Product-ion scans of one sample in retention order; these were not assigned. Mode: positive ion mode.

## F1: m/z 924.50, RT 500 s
[901.9937,52]
[902.5025,89]
[902.9988,34]
[903.5150,54]
[904.0118,35]
[905.5489,54]
[906.5125,37]
[910.5106,38]
[911.5258,36]
[918.5412,98]
[919.5609,100]
[920.0618,58]
[920.5565,81]
[921.5646,41]

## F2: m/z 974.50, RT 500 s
[950.5496,34]
[951.5629,32]
[952.5328,42]
[953.5304,37]
[954.5623,31]
[956.5504,40]
[957.5381,66]
[958.0367,48]
[958.5359,38]
[959.5402,100]
[960.5515,68]
[961.5666,52]
[965.5300,31]
[971.5788,47]

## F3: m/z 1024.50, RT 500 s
[527.3141,55]
[983.5831,46]
[1001.5635,40]
[1002.5738,58]
[1003.5672,100]
[1004.5773,57]
[1005.5706,62]
[1006.5673,53]
[1009.0527,40]
[1013.0644,56]
[1013.5652,78]
[1014.1046,46]
[1015.5840,55]
[1016.0827,57]

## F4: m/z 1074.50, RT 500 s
[806.2861,5]
[1054.6174,14]
[1055.6162,8]
[1056.5671,5]
[1057.5927,6]
[1058.4073,100]
[1059.4084,57]
[1060.4056,28]
[1061.4290,7]
[1061.6091,5]
[1069.1000,5]
[1070.6101,17]
[1071.6216,12]
[1072.6127,8]

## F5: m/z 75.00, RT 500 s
[53.0008,17]
[53.0401,4]
[55.0519,5]
[58.0638,8]
[59.0479,100]
[60.0493,13]
[61.0326,16]
[63.9977,4]
[67.0531,6]
[68.0504,6]
[69.0425,27]
[70.0615,4]

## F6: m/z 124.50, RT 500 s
[58.0660,41]
[59.0500,36]
[59.0724,11]
[65.0388,16]
[70.0664,11]
[72.0809,11]
[73.0665,24]
[81.0713,9]
[107.0754,10]
[108.0812,10]
[114.0658,8]
[114.0909,11]
[118.0875,100]
[121.0323,20]

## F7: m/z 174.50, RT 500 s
[59.0492,23]
[84.9587,28]
[91.0529,29]
[103.0501,23]
[107.0512,27]
[115.0515,24]
[130.0827,28]
[135.0440,49]
[135.0984,28]
[149.0227,64]
[157.0808,30]
[162.1133,100]
[163.0362,52]
[170.0956,30]

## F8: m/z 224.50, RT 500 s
[111.1175,17]
[146.0624,17]
[149.0222,98]
[158.0266,22]
[159.0645,40]
[165.0542,22]
[177.0569,19]
[205.1558,100]
[206.1633,23]
[211.1452,18]
[215.1241,17]
[217.1092,25]
[219.1746,19]
[220.1819,27]

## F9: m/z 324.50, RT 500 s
[86.0600,23]
[173.1327,27]
[227.1201,29]
[228.1116,28]
[255.1151,26]
[273.1212,100]
[274.1138,38]
[287.1428,26]
[299.7020,19]
[301.1425,35]
[301.2362,25]
[315.1348,86]
[316.1362,28]
[320.1802,19]

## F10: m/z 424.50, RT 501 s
[147.0485,11]
[185.1190,24]
[394.2695,15]
[395.2764,9]
[396.7536,10]
[399.2603,10]
[405.7617,18]
[406.2669,11]
[411.2703,9]
[415.2610,13]
[416.2525,100]
[417.2545,26]
[418.2548,11]
[421.2421,10]

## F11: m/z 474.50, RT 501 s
[145.0664,19]
[147.0463,77]
[191.0722,25]
[341.0154,16]
[409.2216,100]
[410.2303,29]
[411.2213,12]
[445.1167,17]
[459.2801,12]
[461.2897,17]
[462.2711,58]
[463.2728,16]
[467.2288,44]
[468.2266,13]

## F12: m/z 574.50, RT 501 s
[89.0595,15]
[133.0850,32]
[177.1123,19]
[505.3370,9]
[547.3326,89]
[548.3374,34]
[549.3383,10]
[563.3828,9]
[564.3583,100]
[565.3621,60]
[566.3622,20]
[569.3143,63]
[570.3171,19]
[571.3441,9]

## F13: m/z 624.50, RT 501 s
[173.1331,10]
[235.1442,10]
[258.1851,22]
[261.1591,12]
[343.2375,12]
[428.2885,12]
[513.3419,17]
[598.3925,100]
[599.3970,49]
[600.3956,11]
[616.4014,84]
[617.4057,48]
[618.4039,18]
[620.8846,10]

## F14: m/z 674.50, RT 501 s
[598.3885,6]
[599.3898,4]
[616.4094,10]
[617.4092,5]
[650.4010,5]
[650.7371,5]
[654.3645,100]
[655.3713,40]
[655.7377,5]
[656.0697,4]
[656.3741,21]
[657.3777,7]
[667.4164,6]
[668.4062,6]

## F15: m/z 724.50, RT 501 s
[284.1977,12]
[539.3559,11]
[624.4102,18]
[645.3339,16]
[697.4310,14]
[700.4254,11]
[705.4272,18]
[709.4609,100]
[710.4641,50]
[711.4606,18]
[712.4133,18]
[713.4166,16]
[721.4224,18]
[722.4231,12]

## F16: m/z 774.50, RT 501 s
[645.3256,10]
[750.4598,53]
[751.4536,26]
[752.3068,11]
[752.4543,14]
[752.9588,24]
[753.4583,21]
[758.4161,10]
[760.9569,14]
[761.4612,17]
[765.4304,100]
[766.4369,51]
[767.4460,28]
[768.4423,16]

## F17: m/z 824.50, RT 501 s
[807.4924,74]
[808.4948,98]
[808.8314,100]
[808.9976,62]
[809.3349,78]
[809.4934,72]
[809.8329,48]
[809.9913,27]
[810.5000,72]
[811.4922,37]
[816.4926,66]
[816.9910,61]
[817.4922,38]
[818.4773,29]

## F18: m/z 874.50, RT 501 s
[854.4838,27]
[855.4888,26]
[860.5239,63]
[861.5190,46]
[862.4987,33]
[863.0201,34]
[863.5208,35]
[864.0330,76]
[864.5319,100]
[865.0278,60]
[865.5297,46]
[871.5270,26]
[872.0278,79]
[872.5309,80]

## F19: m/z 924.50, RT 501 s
[901.9985,32]
[902.5040,41]
[903.0051,33]
[903.5146,49]
[909.5247,22]
[911.0103,28]
[911.5056,29]
[915.5381,22]
[918.5536,65]
[919.5654,100]
[920.0676,51]
[920.5609,52]
[921.0633,25]
[921.5698,45]

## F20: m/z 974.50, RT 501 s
[950.5465,33]
[951.5543,33]
[953.5728,41]
[957.5345,61]
[958.0309,40]
[958.5408,60]
[959.5469,100]
[960.5421,67]
[961.5798,34]
[965.5276,30]
[966.0380,38]
[966.5505,40]
[971.5682,38]
[972.5572,30]

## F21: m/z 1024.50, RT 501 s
[527.3172,67]
[975.0921,61]
[983.6008,71]
[1001.5532,56]
[1003.5740,94]
[1005.0946,54]
[1005.5969,88]
[1006.0764,73]
[1009.1322,64]
[1013.5581,100]
[1014.0861,58]
[1015.5757,51]
[1018.5999,54]
[1021.5727,56]

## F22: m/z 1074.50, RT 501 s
[806.2936,4]
[1054.6306,9]
[1055.6294,5]
[1056.5817,4]
[1058.4092,100]
[1059.4093,54]
[1060.4167,22]
[1061.1173,3]
[1061.3973,6]
[1069.1046,3]
[1069.6138,3]
[1070.6133,8]
[1071.6373,3]
[1072.5925,3]

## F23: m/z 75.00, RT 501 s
[51.0240,6]
[53.0031,13]
[53.0393,5]
[55.0555,4]
[56.0503,4]
[57.0589,5]
[58.0278,3]
[59.0505,100]
[60.0471,8]
[60.0795,6]
[61.0370,21]
[69.0455,21]
[70.0647,10]
[72.0811,4]

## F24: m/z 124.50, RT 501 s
[55.0552,10]
[58.0657,58]
[59.0501,33]
[59.0740,20]
[65.0385,16]
[69.0712,10]
[70.0646,19]
[72.0807,10]
[73.0651,10]
[79.0543,9]
[91.0561,11]
[93.0571,9]
[118.0873,100]
[121.0301,18]

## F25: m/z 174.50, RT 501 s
[55.0549,24]
[73.0643,24]
[84.9575,26]
[86.0962,25]
[107.0495,37]
[118.0804,28]
[130.0848,27]
[135.0437,66]
[135.1052,25]
[149.0224,70]
[152.0663,38]
[157.0961,36]
[162.1100,100]
[170.0941,30]

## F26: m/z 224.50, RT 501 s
[79.0525,19]
[91.0526,23]
[93.0680,24]
[147.0673,23]
[147.1142,20]
[149.0228,100]
[159.0645,45]
[165.0528,31]
[177.0573,26]
[205.1561,91]
[211.1451,26]
[217.1048,27]
[220.1830,41]
[222.1092,22]

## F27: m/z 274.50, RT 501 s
[57.0677,3]
[86.0589,5]
[117.0568,7]
[121.0273,3]
[143.0722,4]
[149.0219,100]
[150.0264,10]
[150.0900,4]
[180.0196,16]
[182.0164,5]
[205.0840,6]
[222.0289,11]
[223.9718,4]
[267.9766,7]

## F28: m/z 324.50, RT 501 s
[86.0597,41]
[176.1064,19]
[199.1673,19]
[227.1191,31]
[255.1154,20]
[258.1873,21]
[273.1252,100]
[274.1183,38]
[275.1271,19]
[287.1416,19]
[299.7052,21]
[301.1458,38]
[315.1317,100]
[316.1386,30]

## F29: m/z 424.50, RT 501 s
[86.0601,17]
[147.0471,10]
[255.1618,9]
[396.7552,10]
[399.2585,12]
[405.7633,28]
[406.2635,15]
[410.7701,30]
[411.2744,19]
[415.2595,21]
[416.2529,100]
[417.2574,27]
[419.2621,9]
[419.7761,12]

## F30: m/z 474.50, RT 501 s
[145.0669,20]
[147.0463,87]
[189.0923,16]
[191.0727,25]
[341.0160,16]
[409.2238,100]
[410.2241,35]
[445.1200,15]
[452.2905,14]
[459.2826,16]
[461.2920,24]
[462.2720,74]
[463.2704,21]
[467.2259,49]

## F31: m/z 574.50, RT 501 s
[89.0587,13]
[133.0849,31]
[177.1115,21]
[505.3381,9]
[547.3311,93]
[548.3381,33]
[563.3784,10]
[564.3570,100]
[565.3605,64]
[566.3632,20]
[569.3130,80]
[570.3204,26]
[571.3311,12]
[572.3594,9]

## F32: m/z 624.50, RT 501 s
[258.1860,17]
[261.1600,10]
[343.2413,11]
[428.2926,11]
[513.3447,15]
[598.3968,100]
[599.4022,40]
[600.4009,10]
[604.3484,8]
[616.4076,84]
[617.4124,51]
[618.4146,16]
[619.3807,8]
[620.8909,10]

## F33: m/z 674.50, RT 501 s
[598.4003,8]
[616.4092,10]
[642.3953,5]
[650.3976,8]
[650.7372,5]
[654.3638,100]
[655.3716,46]
[655.7344,7]
[656.0656,5]
[656.3834,21]
[657.3881,10]
[667.4128,6]
[668.4052,6]
[669.3125,11]

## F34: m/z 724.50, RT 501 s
[284.1995,11]
[539.3585,12]
[624.4116,16]
[645.3298,12]
[697.4272,16]
[697.9246,12]
[705.4244,15]
[709.4647,100]
[710.4675,51]
[711.4635,19]
[712.4142,18]
[713.4191,12]
[721.4233,12]
[722.4139,12]

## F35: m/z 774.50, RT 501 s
[750.4629,55]
[751.4637,24]
[752.3138,9]
[752.4557,14]
[752.9658,22]
[753.4676,21]
[753.9626,13]
[758.4235,11]
[760.9636,15]
[761.4637,16]
[765.4341,100]
[766.4401,50]
[767.4476,27]
[768.4599,13]

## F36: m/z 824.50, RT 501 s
[807.4985,68]
[808.5011,100]
[808.8362,66]
[809.0025,66]
[809.3369,54]
[809.4987,62]
[809.8297,31]
[810.5109,76]
[811.5085,43]
[816.5004,63]
[817.0043,53]
[817.4973,48]
[820.5199,34]
[824.4888,31]

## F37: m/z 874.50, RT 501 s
[838.5450,28]
[855.4608,31]
[860.5248,100]
[861.5320,64]
[862.5157,35]
[863.5219,36]
[864.0319,73]
[864.5391,79]
[865.0372,62]
[865.5257,39]
[871.0239,20]
[871.5302,26]
[872.0323,53]
[872.5350,49]

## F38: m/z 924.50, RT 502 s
[902.5065,38]
[903.0073,29]
[903.5026,41]
[905.5202,29]
[910.5247,30]
[911.0375,27]
[916.5167,39]
[918.5619,63]
[919.5631,100]
[920.0646,60]
[920.5656,67]
[921.0682,27]
[921.5566,47]
[922.5653,26]

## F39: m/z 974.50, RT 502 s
[947.5718,34]
[950.5514,37]
[951.0520,34]
[951.5646,33]
[953.5804,39]
[957.5319,58]
[958.0229,40]
[958.5421,63]
[959.0562,35]
[959.5494,100]
[960.5544,79]
[961.5606,49]
[970.5618,35]
[972.5873,36]

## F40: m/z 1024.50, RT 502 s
[527.3193,53]
[1000.5946,50]
[1002.5965,49]
[1003.5878,68]
[1004.5845,73]
[1005.0828,48]
[1005.5901,63]
[1006.0709,54]
[1006.5901,50]
[1013.5751,100]
[1014.0753,61]
[1014.5748,49]
[1015.5742,44]
[1021.5749,57]

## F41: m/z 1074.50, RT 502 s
[806.2992,4]
[953.3600,3]
[1054.6375,6]
[1055.6180,4]
[1056.6180,5]
[1058.4128,100]
[1059.4158,57]
[1060.4124,21]
[1061.4142,5]
[1068.6194,3]
[1070.6188,7]
[1071.6301,6]

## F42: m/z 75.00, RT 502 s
[53.0021,8]
[53.0389,4]
[55.0544,6]
[57.0559,5]
[58.0286,6]
[58.0722,3]
[59.0506,100]
[60.0502,14]
[60.0787,9]
[61.0382,29]
[68.0515,3]
[69.0453,11]

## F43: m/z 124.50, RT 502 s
[55.0539,9]
[56.0492,8]
[58.0642,72]
[59.0496,18]
[59.0718,21]
[65.0382,13]
[70.0649,18]
[72.0806,11]
[73.0642,12]
[77.0404,8]
[109.0773,8]
[118.0863,100]
[119.0880,9]
[121.0275,17]

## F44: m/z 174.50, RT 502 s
[73.0631,19]
[79.0525,18]
[84.9587,23]
[91.0538,21]
[105.0682,18]
[115.0517,21]
[117.0625,19]
[135.0437,37]
[143.0727,16]
[145.0795,19]
[149.0220,56]
[157.0936,16]
[162.1116,100]
[170.0959,18]

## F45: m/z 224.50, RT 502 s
[93.0697,22]
[129.0677,21]
[140.9972,17]
[149.0231,100]
[159.0660,36]
[161.0942,18]
[165.0565,26]
[177.0570,24]
[205.1595,69]
[206.1599,20]
[209.1549,25]
[211.1463,25]
[219.1752,27]
[220.1817,28]

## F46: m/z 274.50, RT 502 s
[117.0584,7]
[121.0273,5]
[143.0743,4]
[149.0237,100]
[150.0273,12]
[180.0221,10]
[182.0207,5]
[205.0843,6]
[222.0322,13]
[225.9664,4]
[249.1791,3]
[265.1877,3]
[265.9815,4]
[267.9805,5]

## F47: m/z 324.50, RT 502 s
[86.0600,19]
[151.0953,19]
[153.0629,16]
[173.1313,31]
[197.9308,16]
[227.1180,30]
[255.1103,26]
[258.1857,19]
[273.1262,100]
[274.1254,39]
[287.2018,16]
[305.1737,31]
[315.1370,78]
[321.1530,53]

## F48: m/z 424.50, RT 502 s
[86.0589,33]
[241.1681,17]
[255.1600,22]
[283.1898,16]
[396.7592,17]
[399.2555,20]
[405.7647,18]
[410.7722,53]
[411.2716,28]
[415.2596,19]
[416.2527,100]
[417.2538,33]
[419.7769,27]
[420.2779,18]

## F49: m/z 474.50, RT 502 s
[145.0673,22]
[147.0467,86]
[148.0479,15]
[191.0728,26]
[341.0178,18]
[409.2255,100]
[410.2299,33]
[445.1187,14]
[459.2808,15]
[461.2903,22]
[461.7977,14]
[462.2730,67]
[463.2691,24]
[467.2293,57]

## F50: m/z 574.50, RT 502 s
[89.0595,10]
[133.0863,25]
[177.1137,15]
[547.3358,77]
[548.3404,27]
[556.3511,7]
[563.3851,7]
[564.3618,83]
[565.3668,100]
[565.8623,7]
[566.3645,18]
[569.3170,66]
[570.3245,21]
[571.3382,10]

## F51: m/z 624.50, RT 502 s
[173.1318,11]
[235.1442,10]
[258.1852,22]
[261.1585,11]
[287.1751,10]
[343.2384,12]
[428.2886,13]
[513.3451,19]
[598.3968,100]
[599.4010,45]
[600.4030,13]
[616.4067,89]
[617.4108,51]
[618.4109,18]

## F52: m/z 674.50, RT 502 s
[598.3979,7]
[616.4067,8]
[650.4028,6]
[653.3472,4]
[654.3661,100]
[655.3720,40]
[655.7411,4]
[656.0652,4]
[656.3777,22]
[657.3713,8]
[667.4173,6]
[668.3965,5]
[669.3124,12]
[670.3176,5]

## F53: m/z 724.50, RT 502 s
[284.1980,11]
[539.3556,12]
[624.4115,20]
[645.3336,16]
[697.4254,13]
[697.9271,9]
[705.4239,16]
[705.9250,10]
[709.4620,100]
[710.4681,55]
[711.4574,20]
[712.4230,19]
[713.4083,16]
[721.4171,17]

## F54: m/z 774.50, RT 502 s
[727.4753,10]
[750.4641,46]
[751.4651,25]
[752.4667,10]
[752.9662,17]
[753.4673,16]
[753.9628,10]
[758.4240,9]
[760.9603,12]
[761.4692,13]
[765.4365,100]
[766.4410,47]
[767.4501,26]
[768.4495,15]

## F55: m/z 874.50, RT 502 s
[854.9778,12]
[855.4828,16]
[860.5264,100]
[861.5310,56]
[862.5094,31]
[863.0152,12]
[863.5113,20]
[864.0341,31]
[864.5323,35]
[865.0267,17]
[865.5252,17]
[871.5332,11]
[872.0323,25]
[872.5305,30]

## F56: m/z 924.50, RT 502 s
[901.9958,40]
[902.5074,57]
[903.0015,50]
[903.5104,42]
[905.5363,28]
[910.0005,33]
[910.5336,30]
[911.5209,38]
[915.5302,27]
[918.5600,76]
[919.5659,100]
[920.0657,61]
[920.5670,49]
[921.5719,41]

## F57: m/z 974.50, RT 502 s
[951.0433,38]
[951.5298,36]
[957.5413,64]
[958.0381,37]
[958.5406,69]
[959.0477,49]
[959.5419,100]
[960.5333,67]
[961.5604,56]
[965.0381,34]
[965.5496,45]
[970.5524,34]
[971.5583,36]
[972.5696,35]

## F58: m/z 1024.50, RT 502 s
[975.1078,46]
[1002.6107,65]
[1003.5682,100]
[1004.5752,76]
[1005.5781,89]
[1006.0903,65]
[1013.0726,54]
[1013.5692,84]
[1014.0645,63]
[1014.5839,75]
[1018.5896,46]
[1020.5627,50]
[1021.5659,49]
[1022.5823,63]

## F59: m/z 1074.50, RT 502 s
[789.2720,4]
[806.2982,5]
[936.3510,3]
[953.3691,4]
[1054.6321,7]
[1055.6228,5]
[1056.6129,7]
[1058.4087,100]
[1059.4097,56]
[1060.4102,20]
[1061.4207,4]
[1061.5945,4]
[1070.6240,8]
[1071.6038,4]

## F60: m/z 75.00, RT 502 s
[51.0235,5]
[53.0032,5]
[53.0383,7]
[55.0550,3]
[58.0281,7]
[59.0507,100]
[60.0477,14]
[61.0305,34]
[69.0451,16]
[70.0636,6]
[72.0810,3]

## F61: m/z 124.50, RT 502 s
[55.0528,15]
[58.0638,87]
[59.0484,23]
[59.0708,49]
[65.0376,35]
[70.0635,23]
[73.0647,12]
[91.0522,13]
[93.0345,14]
[109.0097,17]
[114.0910,12]
[118.0850,100]
[119.0893,18]
[121.0258,27]

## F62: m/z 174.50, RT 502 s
[77.0385,22]
[91.0537,28]
[103.0363,31]
[105.0672,23]
[115.0518,25]
[118.0601,22]
[135.0428,44]
[149.0203,67]
[150.0299,26]
[156.0812,26]
[158.0963,26]
[162.1118,100]
[163.0393,48]
[170.0944,27]

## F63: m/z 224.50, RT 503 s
[69.0699,24]
[77.0374,31]
[91.0522,43]
[93.0668,42]
[117.0680,27]
[149.0225,100]
[159.0658,36]
[165.0539,27]
[205.1579,95]
[206.1588,25]
[211.1472,31]
[217.1095,30]
[219.1728,35]
[220.1812,37]

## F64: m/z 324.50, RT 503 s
[86.0604,67]
[133.0859,29]
[173.1315,34]
[182.0838,23]
[227.1128,26]
[255.1077,34]
[258.1879,25]
[273.1218,100]
[274.1154,29]
[301.1404,34]
[305.1810,26]
[315.1344,81]
[316.1411,27]
[321.1517,34]

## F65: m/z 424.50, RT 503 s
[86.0588,53]
[150.0892,18]
[198.1377,26]
[242.1505,19]
[255.1587,27]
[283.1888,20]
[405.7608,28]
[406.2603,19]
[410.7702,100]
[411.2708,58]
[416.2504,81]
[417.2528,23]
[419.7729,40]
[420.2778,28]

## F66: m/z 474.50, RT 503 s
[145.0683,19]
[147.0473,88]
[191.0734,26]
[341.0190,22]
[409.2274,100]
[410.2305,33]
[445.1221,16]
[452.2906,15]
[459.2864,16]
[461.2948,28]
[462.2765,63]
[463.2774,26]
[467.2292,52]
[468.2325,16]

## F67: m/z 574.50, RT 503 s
[89.0593,13]
[133.0850,30]
[177.1114,19]
[547.3301,90]
[548.3375,32]
[549.3357,8]
[563.3731,10]
[564.3566,100]
[565.3607,56]
[566.3608,19]
[569.3126,68]
[570.3159,20]
[571.3392,11]
[572.3553,9]

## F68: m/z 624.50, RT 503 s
[173.1328,10]
[258.1850,20]
[261.1595,10]
[287.1760,9]
[343.2380,12]
[428.2896,12]
[513.3416,20]
[598.3950,100]
[599.3983,43]
[600.4031,11]
[616.4037,82]
[617.4106,53]
[618.4089,18]
[620.8862,9]

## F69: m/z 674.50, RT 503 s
[598.3962,7]
[616.4053,11]
[617.4057,5]
[650.3973,6]
[650.7369,4]
[653.3385,5]
[654.3620,100]
[655.3674,43]
[656.3784,22]
[657.3804,8]
[667.4178,5]
[668.3954,5]
[669.3085,13]
[670.3101,5]

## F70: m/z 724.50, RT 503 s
[284.1996,10]
[539.3533,9]
[624.4116,17]
[625.4152,9]
[645.3323,13]
[697.4321,13]
[705.4182,13]
[705.9211,8]
[709.4632,100]
[710.4654,49]
[711.4704,16]
[712.4067,19]
[713.4169,15]
[721.4194,14]

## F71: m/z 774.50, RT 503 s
[750.4623,48]
[751.4675,20]
[752.4687,9]
[752.9686,17]
[753.4678,18]
[753.9666,10]
[758.4131,7]
[760.9628,13]
[761.4687,14]
[762.4625,8]
[765.4325,100]
[766.4401,47]
[767.4481,25]
[768.4438,13]

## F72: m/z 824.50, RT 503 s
[807.4962,65]
[808.4963,100]
[808.8349,63]
[809.0004,68]
[809.3356,50]
[809.5014,56]
[809.8337,39]
[810.5079,63]
[811.4996,30]
[816.4956,55]
[816.9973,44]
[817.4897,37]
[820.5240,68]
[821.5200,41]

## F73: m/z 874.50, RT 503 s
[820.5255,18]
[838.5400,41]
[839.5421,24]
[855.5169,14]
[860.5275,100]
[861.5285,58]
[862.5259,26]
[863.5284,20]
[864.0332,34]
[864.5358,39]
[865.0309,24]
[865.5322,15]
[872.0311,29]
[872.5328,33]

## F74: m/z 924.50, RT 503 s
[902.0013,29]
[902.5013,44]
[903.0068,38]
[903.4996,48]
[904.5433,31]
[910.5228,31]
[911.5266,33]
[918.5643,87]
[919.5692,100]
[920.0664,63]
[920.5624,66]
[921.0682,30]
[921.5745,43]
[922.5674,34]

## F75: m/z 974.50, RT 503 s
[950.5543,22]
[951.0442,27]
[951.5542,28]
[957.5403,61]
[958.5391,47]
[959.0463,25]
[959.5401,100]
[960.5643,48]
[961.5792,31]
[965.5479,28]
[966.0422,27]
[966.5580,23]
[971.5844,28]
[972.5742,29]

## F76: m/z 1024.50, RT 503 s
[983.5922,49]
[984.0905,46]
[1001.5942,54]
[1002.5786,47]
[1003.5660,100]
[1004.5646,69]
[1006.0859,56]
[1007.1136,60]
[1013.0775,50]
[1013.5789,86]
[1014.0788,64]
[1014.5762,76]
[1015.5955,64]
[1021.5824,63]

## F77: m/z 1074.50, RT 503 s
[806.2843,4]
[1038.6337,4]
[1052.6194,3]
[1054.6177,5]
[1055.6284,6]
[1058.4073,100]
[1059.4116,58]
[1060.4113,21]
[1061.4059,6]
[1070.6064,7]
[1071.2906,3]
[1071.6016,4]

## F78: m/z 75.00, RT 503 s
[53.0024,8]
[53.0397,4]
[55.0547,3]
[56.0505,7]
[59.0506,100]
[60.0445,9]
[60.0816,3]
[61.0360,31]
[69.0453,22]

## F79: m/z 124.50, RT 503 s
[55.0535,7]
[57.0685,7]
[58.0644,64]
[59.0480,31]
[59.0716,21]
[65.0373,15]
[70.0637,14]
[72.0797,8]
[73.0636,13]
[108.0727,11]
[114.0885,9]
[117.0592,8]
[118.0845,100]
[120.0788,15]

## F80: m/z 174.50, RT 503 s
[79.0531,28]
[84.9583,26]
[91.0536,27]
[105.0691,33]
[115.0547,32]
[130.0781,32]
[132.1000,28]
[135.0441,51]
[143.0738,30]
[147.0804,26]
[149.0239,100]
[162.1105,89]
[163.0379,42]
[170.0973,54]

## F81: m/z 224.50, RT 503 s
[149.0240,100]
[159.0646,44]
[165.0569,38]
[173.0804,19]
[177.0554,32]
[177.1250,20]
[193.1283,19]
[205.1579,67]
[206.1686,19]
[211.1196,29]
[217.1087,27]
[219.1733,24]
[220.1790,38]
[222.1153,29]

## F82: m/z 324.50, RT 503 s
[86.0582,85]
[150.0903,44]
[173.1298,50]
[176.1047,68]
[197.9261,38]
[255.1127,36]
[261.1510,32]
[273.1206,100]
[274.1155,51]
[287.1489,41]
[303.1662,54]
[307.1179,36]
[315.1360,64]
[316.1339,34]

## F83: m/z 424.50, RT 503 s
[86.0597,43]
[198.1375,25]
[255.1626,33]
[261.1613,18]
[287.1762,17]
[297.6902,20]
[310.2147,17]
[405.7636,22]
[410.7709,100]
[411.2731,54]
[411.7751,18]
[416.2515,72]
[419.7748,41]
[420.2769,25]

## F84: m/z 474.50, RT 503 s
[145.0671,26]
[147.0470,94]
[191.0729,31]
[341.0141,25]
[409.2251,100]
[410.2272,41]
[445.1159,19]
[459.2842,20]
[461.2945,27]
[461.7922,19]
[462.2747,79]
[463.2753,25]
[467.2281,72]
[468.2286,18]

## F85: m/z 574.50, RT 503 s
[89.0591,14]
[133.0854,31]
[177.1113,19]
[547.3342,85]
[548.3365,30]
[563.3738,7]
[564.3605,100]
[565.3643,58]
[565.8610,7]
[566.3651,18]
[569.3154,73]
[570.3207,26]
[571.3323,12]
[572.3613,10]

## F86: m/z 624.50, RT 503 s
[173.1303,11]
[235.1424,10]
[258.1829,22]
[261.1582,11]
[287.1722,10]
[343.2349,12]
[428.2876,13]
[513.3411,22]
[598.3922,100]
[599.3973,50]
[600.3983,12]
[616.4031,80]
[617.4087,52]
[618.4092,19]

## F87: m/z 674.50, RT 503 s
[598.3969,6]
[616.4047,10]
[617.4062,4]
[650.3962,5]
[650.7369,4]
[653.3401,6]
[654.3632,100]
[655.3697,41]
[655.7402,5]
[656.3708,19]
[657.3682,8]
[667.4149,4]
[669.3132,13]
[670.3123,7]

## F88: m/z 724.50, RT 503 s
[284.1991,10]
[454.3038,9]
[539.3575,9]
[624.4103,18]
[645.3301,11]
[697.4258,9]
[697.9291,8]
[705.4200,12]
[709.4630,100]
[710.4670,53]
[711.4623,18]
[712.4218,14]
[713.4149,10]
[721.4155,10]

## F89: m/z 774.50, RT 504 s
[645.3295,8]
[727.4676,11]
[750.4615,52]
[751.4606,23]
[752.4570,10]
[752.9639,16]
[753.4689,17]
[753.9637,10]
[760.9647,12]
[761.4667,13]
[765.4349,100]
[766.4378,50]
[767.4463,26]
[768.4480,11]

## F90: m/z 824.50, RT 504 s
[807.4898,64]
[808.4958,100]
[808.8282,45]
[808.9969,60]
[809.3334,46]
[809.4967,56]
[810.5060,54]
[811.4939,34]
[816.4972,50]
[816.9937,47]
[817.4878,39]
[820.5281,66]
[821.5251,41]
[822.4974,34]

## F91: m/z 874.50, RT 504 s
[820.5232,9]
[838.5408,32]
[839.5413,17]
[854.4747,8]
[860.5231,100]
[861.5248,53]
[862.5190,21]
[863.5184,11]
[864.0284,22]
[864.5279,24]
[865.0287,14]
[865.5261,11]
[872.0239,15]
[872.5284,20]

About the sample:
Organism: Homo sapiens
Instrument: TripleTOF 5600+
Run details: material: serum; clinical group: NASH without carcinoma; method: SWATH positive mode
Study: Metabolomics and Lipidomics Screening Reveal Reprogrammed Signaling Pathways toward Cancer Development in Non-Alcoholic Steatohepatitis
